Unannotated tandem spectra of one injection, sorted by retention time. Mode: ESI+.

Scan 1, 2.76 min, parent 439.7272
411.712 153
395.852 145
375.215 155
358.879 153
290.109 149
286.140 142
254.161 170
233.068 999
226.119 227
156.074 142

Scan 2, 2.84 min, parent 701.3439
701.343 666
683.339 250
532.239 148
531.235 155
431.199 167
430.193 999
262.104 339
227.066 169
171.077 151
169.097 155

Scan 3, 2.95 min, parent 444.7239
234.074 352
233.069 999
227.183 180
218.195 196
218.152 325
201.123 201
169.102 180
129.102 377
129.065 237
84.079 189

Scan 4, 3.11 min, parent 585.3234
361.171 184
360.158 206
359.157 999
284.123 280
262.132 120
262.102 154
222.124 123
155.081 235
127.083 171
86.098 148

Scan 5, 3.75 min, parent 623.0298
623.030 628
540.004 999
532.177 210
477.991 272
455.991 263
413.973 395
345.229 199
331.156 225
242.119 207
120.085 193

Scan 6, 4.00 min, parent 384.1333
331.214 294
278.978 148
259.128 157
224.084 196
223.086 999
211.087 903
190.987 166
180.069 150
168.075 153
97.970 161

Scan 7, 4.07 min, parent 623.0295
623.030 999
540.003 810
505.158 216
442.208 219
413.975 270
351.022 250
160.078 243
116.074 280
113.080 341
109.029 226

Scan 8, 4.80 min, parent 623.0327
623.032 985
581.663 357
558.015 403
540.008 999
529.091 296
477.993 399
351.967 343
274.945 310
221.079 375
132.992 310

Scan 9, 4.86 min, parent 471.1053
424.982 145
382.986 126
326.974 111
265.064 147
247.046 999
231.107 128
207.135 135
193.174 128
182.083 109
175.047 105

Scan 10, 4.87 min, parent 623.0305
623.030 999
541.018 410
540.001 957
477.992 482
309.144 398
290.004 404
270.027 374
245.932 416
233.084 410
94.039 398

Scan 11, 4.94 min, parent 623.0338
623.032 999
558.020 316
545.117 272
541.007 324
540.002 804
416.887 277
299.023 385
291.102 290
290.009 342
162.000 298

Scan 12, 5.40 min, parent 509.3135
334.016 135
329.152 157
308.083 137
298.965 137
279.981 137
269.181 135
268.166 198
267.150 240
266.151 999
159.069 292

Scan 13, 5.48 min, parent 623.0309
623.033 999
558.011 410
547.449 359
540.013 712
539.557 343
477.986 507
475.161 333
456.002 395
393.983 328
163.001 354

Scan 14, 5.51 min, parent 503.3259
355.264 126
301.051 117
297.173 114
283.166 121
272.029 112
261.167 168
260.165 999
247.158 119
245.169 254
244.169 999

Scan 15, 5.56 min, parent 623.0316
623.028 999
540.005 991
478.973 294
475.999 294
455.987 334
351.960 338
331.956 390
327.275 286
213.035 290
158.961 354

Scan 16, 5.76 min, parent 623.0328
623.026 828
558.017 548
540.001 589
539.756 534
477.994 671
475.988 554
455.988 999
393.974 527
354.955 486
247.990 527

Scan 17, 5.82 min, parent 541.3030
368.454 124
285.168 262
284.164 707
283.149 272
282.144 999
280.172 219
260.165 335
258.184 131
243.047 134
150.969 131

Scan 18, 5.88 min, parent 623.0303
623.031 999
540.002 999
514.556 397
512.088 356
477.999 457
475.968 341
413.990 366
331.953 437
289.957 341
125.994 366

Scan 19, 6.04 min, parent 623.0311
623.036 999
540.081 525
540.007 732
408.343 659
393.969 651
366.316 511
352.213 895
261.112 511
129.102 481
111.117 555

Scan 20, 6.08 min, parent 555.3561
340.126 107
287.183 384
286.180 999
271.187 301
270.182 714
267.124 91
242.989 91
113.085 94
107.056 86
59.951 91

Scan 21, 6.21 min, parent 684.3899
383.858 76
368.832 77
323.168 79
294.193 76
273.207 140
272.201 999
271.188 73
270.182 308
221.079 77
217.134 68

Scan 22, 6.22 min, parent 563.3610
371.049 81
365.054 73
333.998 71
295.184 188
294.183 999
292.165 269
284.203 75
272.199 101
233.238 71
142.174 74

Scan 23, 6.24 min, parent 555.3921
429.662 135
384.049 129
369.156 131
301.210 139
285.205 271
284.201 999
282.183 194
273.207 234
272.201 866
271.184 139

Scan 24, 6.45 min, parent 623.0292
623.030 740
540.008 747
477.984 999
469.042 519
378.290 541
370.288 534
277.138 587
163.090 633
135.005 472
127.006 534

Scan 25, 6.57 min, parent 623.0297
623.035 901
558.028 999
540.012 841
479.195 792
415.977 901
378.053 975
367.030 914
290.110 780
282.150 877
172.953 853

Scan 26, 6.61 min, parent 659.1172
659.116 66
513.090 40
345.266 40
282.138 216
281.138 999
281.090 40
224.070 63
199.031 40
198.047 58
197.045 226

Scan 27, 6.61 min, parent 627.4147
554.822 61
469.059 102
361.202 63
338.207 63
316.209 61
315.216 228
314.321 69
314.211 999
313.193 121
282.902 63

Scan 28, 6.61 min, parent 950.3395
692.183 240
691.179 147
660.126 141
659.116 190
638.253 131
638.138 343
637.137 999
635.141 158
578.159 135
536.090 157

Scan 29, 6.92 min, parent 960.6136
958.002 79
483.323 83
482.317 163
481.308 310
480.309 999
462.296 115
340.289 76
339.290 233
137.136 69
113.099 68

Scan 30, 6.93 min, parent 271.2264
188.073 480
186.057 365
184.075 329
175.063 999
172.078 370
159.068 608
147.064 317
146.059 230
95.082 262
92.904 192

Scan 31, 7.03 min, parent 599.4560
338.214 62
317.239 60
316.225 116
303.238 54
301.237 317
300.232 999
299.215 65
298.212 126
255.128 57
111.041 53

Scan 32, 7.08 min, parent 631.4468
365.229 238
353.956 175
351.298 213
335.226 188
327.337 216
317.233 291
316.228 999
298.213 182
160.965 210
142.946 216

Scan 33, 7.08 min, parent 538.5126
316.231 198
309.239 160
309.203 131
309.169 135
282.279 200
265.267 219
264.268 999
253.302 131
252.269 310
147.116 133

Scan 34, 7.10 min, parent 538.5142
367.139 136
347.201 124
316.236 143
282.281 260
266.280 158
265.271 187
264.268 999
263.159 126
252.269 143
251.165 132

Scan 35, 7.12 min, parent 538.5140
519.474 129
451.477 120
282.280 192
264.268 999
260.159 164
253.809 118
252.270 144
251.122 108
247.252 133
112.990 110

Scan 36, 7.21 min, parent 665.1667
665.165 170
566.118 147
565.121 472
564.120 999
333.989 158
300.002 146
294.944 217
289.200 144
288.196 541
175.063 231

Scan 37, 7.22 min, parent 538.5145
442.497 142
401.074 137
344.203 152
290.099 170
282.276 195
265.271 193
264.269 999
255.233 140
210.867 148
184.073 341

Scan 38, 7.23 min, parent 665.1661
665.170 295
588.194 143
566.118 350
565.123 570
564.118 999
294.945 279
289.007 207
288.194 831
276.934 205
175.061 183

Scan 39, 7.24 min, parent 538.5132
523.141 145
503.510 149
282.277 201
265.270 441
264.269 999
259.102 196
253.100 140
252.268 388
184.073 444
142.072 158

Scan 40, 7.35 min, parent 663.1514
585.169 200
563.102 661
562.105 999
485.131 244
333.987 407
307.022 211
294.941 321
286.179 947
276.931 255
186.057 249

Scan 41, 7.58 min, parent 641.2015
641.197 676
556.106 225
554.101 404
552.104 545
404.056 243
403.058 317
401.060 222
400.054 783
261.166 233
260.165 999

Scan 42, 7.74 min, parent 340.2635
340.262 999
296.288 148
296.163 150
186.093 315
175.061 183
117.050 140
116.990 146
105.034 152
97.100 140
85.066 158

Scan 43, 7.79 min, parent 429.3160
429.318 999
326.333 101
325.335 244
324.326 331
249.093 76
246.007 76
229.074 81
170.166 97
107.083 109
95.085 76

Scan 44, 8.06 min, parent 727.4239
727.422 999
581.358 301
532.285 208
531.284 478
436.316 248
435.306 520
422.871 118
315.103 468
290.052 123
186.807 120

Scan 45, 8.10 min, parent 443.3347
443.335 999
346.094 161
338.200 128
326.126 132
315.185 130
296.126 135
288.203 132
150.137 126
113.993 141
85.101 135

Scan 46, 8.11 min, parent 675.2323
675.230 999
673.234 455
672.226 317
588.138 166
434.087 221
406.053 188
404.047 207
289.201 161
288.196 460
260.164 492

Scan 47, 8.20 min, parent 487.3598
487.360 999
456.178 79
406.338 91
404.901 85
365.222 79
271.152 111
249.144 84
239.082 101
228.025 88
107.975 87

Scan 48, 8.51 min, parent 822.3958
822.393 999
820.397 62
791.584 56
676.123 57
481.181 59
429.489 67
289.145 58
270.063 59
184.074 325
133.081 72

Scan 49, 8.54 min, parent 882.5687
882.565 125
573.328 91
565.137 94
550.564 101
550.491 228
549.486 999
304.035 91
184.070 161
162.074 514
81.032 94

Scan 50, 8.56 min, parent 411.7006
411.700 999
410.195 258
369.282 262
369.217 250
299.124 333
158.152 262
151.142 287
115.072 254
95.089 308
88.939 283

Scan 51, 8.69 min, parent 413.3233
413.321 999
410.491 111
335.158 133
295.148 148
256.015 130
209.876 116
201.046 125
137.092 106
114.091 118
101.073 133

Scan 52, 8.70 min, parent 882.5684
882.569 147
551.491 71
550.490 381
549.489 999
547.998 72
313.273 164
275.163 67
197.033 73
162.076 280
123.086 68

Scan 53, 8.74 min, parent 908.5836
908.586 158
577.510 150
576.505 553
575.580 81
575.502 999
554.258 77
339.286 72
311.255 120
184.077 69
162.075 495

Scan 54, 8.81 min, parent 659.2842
659.286 999
639.309 141
583.243 279
527.176 175
521.448 177
520.509 213
264.273 173
152.144 138
142.027 151
101.023 143

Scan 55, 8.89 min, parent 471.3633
471.365 999
330.867 99
301.130 129
292.113 108
280.237 113
243.125 113
152.978 135
109.101 121
107.087 102
81.078 108

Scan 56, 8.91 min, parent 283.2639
202.086 81
201.074 69
200.068 75
199.064 62
188.072 84
186.054 999
175.061 251
174.054 91
146.062 188
119.078 62

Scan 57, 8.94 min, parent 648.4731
648.473 999
645.454 618
575.075 446
482.237 446
418.894 489
397.162 460
375.284 431
371.168 431
321.202 683
221.156 546

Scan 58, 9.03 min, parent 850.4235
850.424 999
848.648 303
848.408 270
847.388 327
847.253 176
807.996 253
666.559 167
517.844 172
366.139 212
184.072 527

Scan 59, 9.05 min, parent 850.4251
850.426 999
848.414 266
847.085 171
807.993 197
779.484 140
560.497 122
443.245 144
337.316 128
231.170 128
184.073 746

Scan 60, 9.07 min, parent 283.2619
214.086 81
200.071 136
189.075 105
188.073 137
186.055 999
176.070 85
175.063 296
147.066 112
146.059 201
128.051 84

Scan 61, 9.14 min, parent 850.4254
850.425 999
848.430 98
583.966 48
452.369 51
366.146 46
186.078 58
184.135 45
184.074 268
172.137 46
126.063 48

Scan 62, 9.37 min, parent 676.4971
676.498 999
673.401 246
657.414 254
536.461 326
535.473 637
455.311 254
349.229 266
348.294 491
184.078 242
181.084 330

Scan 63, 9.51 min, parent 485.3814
485.379 999
465.243 137
408.275 149
326.287 167
307.110 144
305.180 156
285.033 176
151.086 167
95.087 165
83.052 172

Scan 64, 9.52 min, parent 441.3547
441.358 999
439.229 200
397.289 152
376.703 150
361.312 150
284.761 154
211.786 168
177.128 286
119.085 143
97.102 148

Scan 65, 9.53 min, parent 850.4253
850.428 999
848.407 944
847.408 141
781.717 130
439.949 123
352.200 123
185.074 258
184.108 128
184.074 824
104.121 139

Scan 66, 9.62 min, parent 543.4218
543.422 999
459.384 89
381.164 86
319.156 81
301.141 78
288.202 93
260.164 104
205.083 80
106.081 82
101.071 88

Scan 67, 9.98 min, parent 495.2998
495.301 999
427.284 53
417.402 49
362.189 69
338.375 45
214.179 47
184.074 45
139.079 49
123.123 48
101.069 46

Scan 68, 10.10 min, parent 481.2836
481.283 999
280.161 166
215.164 175
205.014 161
183.171 156
165.127 154
160.068 149
149.132 168
136.924 159
111.079 156

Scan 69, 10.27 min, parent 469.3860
469.385 999
375.231 72
328.255 72
252.039 68
191.001 73
184.070 68
178.167 75
172.114 111
116.058 76
94.072 70

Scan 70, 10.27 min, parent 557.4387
557.439 999
555.359 122
516.714 145
513.437 191
511.383 142
509.743 105
260.047 112
189.074 103
174.052 108
123.081 118

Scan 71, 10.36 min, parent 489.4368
489.438 999
487.437 114
487.364 234
486.331 117
443.382 95
423.416 85
419.317 85
270.242 170
241.877 93
231.127 99

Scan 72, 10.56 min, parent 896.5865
896.587 277
885.267 230
726.553 191
564.504 522
563.506 999
325.267 310
163.078 194
162.075 859
135.120 233
109.110 268

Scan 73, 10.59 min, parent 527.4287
527.427 999
525.290 108
524.601 66
455.343 60
393.348 57
333.319 67
329.246 57
299.172 56
173.077 58
135.102 65

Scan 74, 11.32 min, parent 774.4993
774.504 999
589.527 141
531.466 143
492.263 123
427.227 127
199.109 137
185.075 163
184.072 764
167.977 227
161.113 123

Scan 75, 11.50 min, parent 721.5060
721.505 159
685.434 999
608.392 230
607.390 266
576.497 161
563.500 149
551.327 413
496.333 120
495.262 159
164.008 170

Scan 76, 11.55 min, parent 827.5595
825.951 203
696.388 143
607.382 139
227.194 143
184.074 150
168.117 146
166.101 306
165.113 999
158.097 133
146.988 146

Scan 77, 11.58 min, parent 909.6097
905.465 131
775.495 267
774.498 435
716.496 129
685.431 178
411.055 181
248.173 459
247.167 999
245.088 125
124.086 515

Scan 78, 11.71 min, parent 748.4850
748.486 999
709.477 328
611.493 208
590.520 153
589.614 110
589.515 275
310.123 100
184.072 361
164.008 765
120.964 413

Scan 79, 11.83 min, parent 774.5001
774.501 999
589.514 101
588.490 88
381.921 87
227.206 125
184.073 209
179.882 92
111.113 118
98.983 94
89.059 85

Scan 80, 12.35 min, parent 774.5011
774.508 999
772.540 113
589.518 170
456.249 118
341.239 200
278.178 120
185.079 118
184.069 297
167.982 113
165.119 117

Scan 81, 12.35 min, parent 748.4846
748.486 999
710.491 171
709.482 194
615.498 185
611.502 375
589.531 181
327.200 164
184.071 545
164.007 497
120.966 252

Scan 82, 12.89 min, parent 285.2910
230.122 122
202.084 130
188.069 362
187.062 127
186.056 999
176.069 117
175.063 506
174.054 117
147.066 253
146.062 145

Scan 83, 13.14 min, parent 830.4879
765.506 116
764.505 118
763.501 404
762.501 999
754.378 115
438.284 90
287.148 91
185.077 166
184.071 350
133.086 94

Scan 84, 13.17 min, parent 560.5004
560.500 999
525.731 84
368.293 96
272.256 193
272.147 144
249.034 82
192.065 109
151.876 93
116.050 93
95.060 85

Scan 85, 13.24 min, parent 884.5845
762.492 143
736.473 139
605.550 156
553.519 141
552.507 414
551.505 999
551.017 162
284.020 165
184.076 139
162.077 617

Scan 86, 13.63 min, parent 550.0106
526.988 534
470.977 310
450.480 221
442.450 182
386.475 178
166.945 282
133.969 350
116.961 221
115.960 999
113.962 167

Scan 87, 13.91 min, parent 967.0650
926.919 89
924.016 115
923.016 275
922.158 107
922.007 999
872.631 114
780.283 112
775.825 84
771.772 84
767.592 92

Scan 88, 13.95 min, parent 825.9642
825.969 999
821.991 97
766.578 116
612.605 134
576.281 118
547.546 116
482.944 99
377.258 136
303.286 109
233.988 129

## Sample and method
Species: Pseudomonas aeruginosa
Acquired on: maXis
Study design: Pseudomonas aeruginosa strains were grown as cultures with or without bicarbonate, and the agar medium was sampled at positions through its depth and width (3D sectioning) for metabolomics. The design compares several strains (PAO1, PA14, and two cystic fibrosis isolates) with and without bicarbonate, along with medium controls.
Treatment: no bicarbonate (control)
Strain: PACF09
Dataset: Bicarbonate and Pseudomonas 3D
Keywords: 3D Microbial culture
